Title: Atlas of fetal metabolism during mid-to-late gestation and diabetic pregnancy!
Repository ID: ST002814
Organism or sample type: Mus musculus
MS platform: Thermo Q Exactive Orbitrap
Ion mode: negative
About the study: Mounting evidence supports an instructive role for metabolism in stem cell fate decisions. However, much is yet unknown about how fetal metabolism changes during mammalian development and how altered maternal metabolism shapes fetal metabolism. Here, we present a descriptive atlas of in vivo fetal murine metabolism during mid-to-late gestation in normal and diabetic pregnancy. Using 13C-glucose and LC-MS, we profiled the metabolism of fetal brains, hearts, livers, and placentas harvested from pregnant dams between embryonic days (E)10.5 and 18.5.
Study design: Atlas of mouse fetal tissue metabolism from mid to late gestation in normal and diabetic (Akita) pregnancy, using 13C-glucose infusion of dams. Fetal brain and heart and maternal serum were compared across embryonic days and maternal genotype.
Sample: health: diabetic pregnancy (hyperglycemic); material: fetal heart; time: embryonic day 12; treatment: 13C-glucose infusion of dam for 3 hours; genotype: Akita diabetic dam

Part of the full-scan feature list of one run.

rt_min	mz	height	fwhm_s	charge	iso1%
5.00	266.089	2.1e4	29	-	-
5.00	436.151	1.8e4	20	-	-
5.00	321.057	1.8e4	29	-	-
5.00	203.055	1.7e4	39	-	-
5.00	219.097	1.7e4	20	-	-
5.00	171.040	1.6e4	103	-	-
5.00	179.020	1.2e4	13	-	-
5.00	240.045	1.1e4	23	-	-
5.00	211.108	9.0e3	36	-	-
5.06	225.063	1.3e5	26	1	12
5.06	182.990	8.9e4	119	-	-
5.06	414.169	8.8e4	23	1	23
5.06	155.033	7.4e4	26	-	-
5.06	337.043	7.3e4	29	-	-
5.06	182.056	2.7e4	20	-	-
5.06	265.056	2.7e4	29	-	-
5.06	193.034	1.8e4	45	-	-
5.06	392.125	1.7e4	26	-	-
5.06	198.003	1.7e4	45	-	-
5.06	418.182	1.7e4	65	-	-
5.06	206.076	1.7e4	17	-	-
5.06	185.020	1.6e4	20	-	-
5.06	152.056	1.2e4	17	-	-
5.06	237.133	1.0e4	84	-	-
5.06	186.964	8.9e3	23	-	-
5.11	158.044	7.9e4	26	-	-
5.11	284.014	7.5e4	20	-	-
5.11	102.018	6.3e4	39	-	-
5.11	155.045	5.2e4	20	-	-
5.11	344.074	2.7e4	13	-	-
5.11	404.166	2.5e4	49	-	-
5.11	316.115	2.5e4	20	-	-
5.11	569.162	2.3e4	117	-	-
5.11	180.032	1.9e4	19	-	-
5.11	368.071	1.7e4	16	-	-
5.11	126.986	1.6e4	13	-	-
5.17	122.974	1.8e5	71	-	-
5.17	199.004	1.1e5	22	-	-
5.17	199.027	9.6e4	29	-	-
5.17	434.159	8.9e4	29	1	19
5.17	199.029	8.5e4	26	-	-
5.17	199.112	6.0e4	13	-	-
5.17	373.001	5.8e4	32	-	-
5.17	136.039	5.3e4	36	-	-
5.17	425.108	5.1e4	23	-	-
5.17	225.033	4.0e4	29	-	-
5.17	346.089	3.5e4	16	-	-
5.17	182.996	3.4e4	29	-	-
5.17	236.992	3.3e4	29	-	-
5.17	199.056	2.9e4	26	-	-
5.17	389.084	2.6e4	23	-	-
5.17	254.014	2.5e4	16	-	-
5.17	184.952	2.5e4	123	-	-
5.17	403.110	2.4e4	22	-	-
5.17	229.107	2.1e4	42	-	-
5.17	437.168	1.9e4	22	-	-
5.17	161.008	1.7e4	19	-	-
5.17	613.152	1.6e4	88	-	-
5.17	166.110	1.6e4	39	-	-
5.17	77.013	1.5e4	126	-	-
5.17	208.060	1.3e4	36	-	-
5.17	361.149	1.2e4	36	-	-
5.17	162.018	1.2e4	39	-	-
5.17	76.011	1.2e4	26	-	-
5.17	204.051	1.2e4	33	-	-
5.17	177.091	9.7e3	36	-	-
5.22	632.171	1.6e5	129	1	44
5.22	443.045	4.7e4	23	-	-
5.22	80.973	4.3e4	26	-	-
5.22	303.010	3.9e4	29	-	-
5.22	157.024	2.7e4	29	-	-
5.22	420.127	1.8e4	29	-	-
5.22	461.116	1.8e4	16	-	-
5.22	286.990	1.8e4	32	-	-
5.22	78.957	1.7e4	22	-	-
5.22	113.034	1.6e4	68	-	-
5.22	437.038	1.5e4	13	-	-
5.22	630.175	1.3e4	71	-	-
5.22	200.002	1.3e4	61	-	-
5.22	229.047	1.3e4	13	-	-
5.27	191.047	8.5e4	29	-	-
5.27	265.009	6.5e4	29	-	-
5.27	259.129	6.1e4	58	-	-
5.27	199.044	5.0e4	32	-	-
5.27	610.168	3.9e4	23	-	-
5.27	632.149	3.3e4	23	-	-
5.27	422.142	3.3e4	29	-	-
5.27	621.107	3.0e4	19	-	-
5.27	204.029	2.8e4	36	-	-
5.27	293.113	2.7e4	29	-	-
5.27	217.107	2.4e4	52	-	-
5.27	432.105	2.1e4	26	-	-
5.27	305.001	2.0e4	29	-	-
5.27	225.054	2.0e4	49	-	-
5.27	643.090	1.9e4	13	-	-
5.27	297.014	1.6e4	26	-	-
5.27	447.090	1.2e4	16	-	-
5.27	180.988	9.8e3	29	-	-
5.33	388.080	8.1e4	32	-	-
5.33	187.060	7.3e4	36	-	-
